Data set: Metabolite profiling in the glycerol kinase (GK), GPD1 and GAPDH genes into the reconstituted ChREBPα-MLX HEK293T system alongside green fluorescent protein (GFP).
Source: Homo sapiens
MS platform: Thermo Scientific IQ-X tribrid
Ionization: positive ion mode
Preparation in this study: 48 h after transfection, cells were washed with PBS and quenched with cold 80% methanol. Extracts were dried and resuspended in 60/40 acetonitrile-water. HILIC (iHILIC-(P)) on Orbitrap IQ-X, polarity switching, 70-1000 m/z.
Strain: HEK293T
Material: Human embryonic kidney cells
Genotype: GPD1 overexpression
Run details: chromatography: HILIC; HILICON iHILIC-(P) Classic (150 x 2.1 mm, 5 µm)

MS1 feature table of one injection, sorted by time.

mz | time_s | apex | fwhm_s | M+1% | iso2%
112.087 | 170 | 9.1e4 | 44 | - | -
438.380 | 170 | 8.7e4 | 12 | - | -
252.109 | 170 | 8.6e4 | 12 | - | -
169.498 | 170 | 8.6e4 | 9 | - | -
184.061 | 170 | 7.4e4 | 12 | - | -
179.064 | 170 | 7.4e4 | 14 | - | -
158.096 | 170 | 7.4e4 | 11 | - | -
323.096 | 170 | 7.2e4 | 27 | - | -
468.200 | 170 | 6.9e4 | 9 | - | -
170.667 | 170 | 6.9e4 | 9 | - | -
227.086 | 170 | 6.9e4 | 15 | - | -
216.123 | 170 | 6.5e4 | 12 | - | -
212.102 | 170 | 6.5e4 | 12 | - | -
191.111 | 170 | 6.3e4 | 15 | - | -
239.064 | 170 | 6.2e4 | 14 | - | -
193.098 | 170 | 5.4e4 | 9 | - | -
267.135 | 170 | 4.9e4 | 12 | - | -
227.183 | 170 | 4.6e4 | 14 | - | -
155.154 | 170 | 4.3e4 | 42 | - | -
194.118 | 172 | 2.5e5 | 55 | - | -
152.074 | 172 | 1.3e5 | 8 | - | -
140.082 | 172 | 5.5e4 | 21 | - | -
304.151 | 172 | 3.8e4 | 27 | - | -
250.094 | 173 | 3.1e5 | 12 | - | -
324.092 | 173 | 2.2e5 | 39 | - | -
124.076 | 173 | 1.4e5 | 14 | - | -
193.108 | 173 | 9.1e4 | 12 | - | -
446.219 | 173 | 7.6e4 | 26 | - | -
282.120 | 173 | 6.0e4 | 11 | - | -
102.128 | 176 | 3.1e5 | 17 | - | -
125.071 | 176 | 2.1e5 | 23 | - | -
123.941 | 176 | 3.4e4 | 18 | - | -
123.055 | 179 | 3.7e5 | 8 | - | -
263.096 | 179 | 2.0e5 | 14 | - | -
218.067 | 179 | 3.4e4 | 9 | - | -
143.082 | 181 | 4.5e4 | 23 | - | -
153.066 | 181 | 4.0e4 | 22 | - | -
152.107 | 181 | 3.4e4 | 15 | - | -
148.097 | 182 | 1.3e5 | 14 | - | -
246.115 | 182 | 8.6e4 | 49 | - | -
97.076 | 182 | 6.9e4 | 11 | - | -
101.071 | 184 | 2.0e5 | 27 | - | -
176.038 | 184 | 1.5e5 | 42 | - | -
139.915 | 185 | 4.3e4 | 20 | - | -
90.055 | 187 | 4.9e5 | 17 | - | -
86.060 | 187 | 3.0e5 | 17 | - | -
99.055 | 187 | 2.4e5 | 24 | - | -
113.071 | 187 | 8.1e4 | 13 | - | -
112.039 | 187 | 4.4e4 | 12 | - | -
182.056 | 188 | 6.2e4 | 48 | - | -
137.046 | 190 | 4.2e5 | 13 | 5 | -
258.170 | 190 | 2.5e5 | 21 | 15 | -
216.123 | 190 | 7.2e4 | 13 | - | -
208.133 | 190 | 6.1e4 | 13 | - | -
373.209 | 190 | 3.8e4 | 41 | - | -
305.086 | 190 | 3.4e4 | 12 | - | -
321.060 | 191 | 7.3e4 | 13 | - | -
86.060 | 193 | 3.0e5 | 6 | - | -
118.123 | 194 | 4.2e5 | 4 | - | -
102.128 | 194 | 2.5e5 | 41 | - | -
144.138 | 194 | 5.0e4 | 12 | - | -
90.055 | 196 | 5.9e5 | 7 | - | -
83.060 | 196 | 3.6e5 | 31 | - | -
272.186 | 196 | 3.1e5 | 22 | - | -
74.060 | 196 | 1.1e5 | 19 | - | -
304.212 | 196 | 1.1e5 | 28 | 17 | -
220.145 | 196 | 8.7e4 | 9 | - | -
286.104 | 196 | 6.0e4 | 13 | - | -
230.104 | 196 | 5.3e4 | 28 | - | -
325.213 | 196 | 4.1e4 | 46 | - | -
154.061 | 197 | 7.3e4 | 13 | - | -
206.118 | 200 | 5.7e5 | 13 | 9 | -
246.182 | 200 | 3.5e5 | 18 | - | -
85.076 | 200 | 1.5e5 | 9 | - | -
98.071 | 200 | 8.5e4 | 6 | - | -
221.127 | 200 | 6.7e4 | 31 | - | -
110.060 | 200 | 6.7e4 | 10 | - | -
228.105 | 200 | 5.0e4 | 13 | - | -
90.055 | 202 | 5.4e5 | 10 | - | -
99.055 | 202 | 2.4e5 | 7 | - | -
246.189 | 202 | 1.1e5 | 22 | - | -
220.098 | 202 | 9.8e4 | 31 | - | -
302.197 | 202 | 4.2e4 | 24 | - | -
247.189 | 202 | 4.0e4 | 19 | - | -
273.189 | 202 | 3.7e4 | 19 | - | -
220.105 | 205 | 4.4e5 | 61 | - | -
220.109 | 205 | 3.3e5 | 10 | - | -
187.097 | 205 | 8.3e4 | 21 | - | -
151.061 | 206 | 2.1e5 | 10 | - | -
246.185 | 208 | 2.6e5 | 24 | - | -
283.104 | 208 | 1.1e5 | 15 | - | -
230.085 | 211 | 2.8e5 | 12 | - | -
128.071 | 211 | 2.7e5 | 53 | - | -
469.197 | 211 | 1.8e5 | 54 | 19 | -
273.060 | 211 | 6.8e4 | 10 | - | -
365.208 | 211 | 6.6e4 | 79 | - | -
187.144 | 211 | 6.5e4 | 19 | - | -
98.024 | 211 | 5.0e4 | 20 | - | -
221.134 | 211 | 4.4e4 | 32 | - | -
190.127 | 211 | 3.3e4 | 10 | - | -
